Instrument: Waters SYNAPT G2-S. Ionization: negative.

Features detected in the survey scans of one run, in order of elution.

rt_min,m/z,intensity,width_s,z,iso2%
9.39,409.190,1.3e2,20,-,-
9.39,144.046,1.1e2,26,-,-
9.44,308.156,1.9e2,41,-,-
9.44,210.077,1.8e2,55,-,-
9.44,285.243,1.7e2,47,-,-
9.44,329.105,1.5e2,41,-,-
9.49,100.926,2.1e2,84,-,-
9.49,274.981,2.0e2,104,-,-
9.49,229.145,1.8e2,61,-,-
9.49,455.143,1.6e2,73,-,-
9.49,209.083,1.4e2,29,-,-
9.49,627.133,1.4e2,73,-,-
9.49,323.153,1.3e2,46,-,-
9.54,231.931,2.7e2,152,-,-
9.54,571.498,2.4e2,67,-,-
9.54,239.065,2.3e2,26,-,-
9.54,310.930,1.9e2,180,-,-
9.54,260.108,1.9e2,26,-,-
9.54,185.082,1.8e2,270,-,-
9.54,287.071,1.8e2,34,-,-
9.54,162.020,1.7e2,29,-,-
9.54,485.280,1.7e2,81,-,-
9.54,655.420,1.5e2,26,-,-
9.54,249.978,1.4e2,41,-,-
9.54,468.220,1.4e2,32,-,-
9.54,223.120,1.3e2,23,-,-
9.59,338.208,2.2e2,46,-,-
9.59,383.353,1.8e2,64,-,-
9.59,453.397,1.6e2,50,-,-
9.59,124.040,1.5e2,99,-,-
9.59,349.242,1.5e2,26,-,-
9.59,211.135,1.3e2,26,-,-
9.59,354.204,1.3e2,26,-,-
9.64,323.125,1.9e2,93,-,-
9.64,144.982,1.6e2,52,-,-
9.64,415.318,1.6e2,66,-,-
9.64,249.033,1.5e2,32,-,-
9.64,209.048,1.4e2,23,-,-
9.72,196.062,1.8e2,107,-,-
9.72,229.952,1.7e2,87,-,-
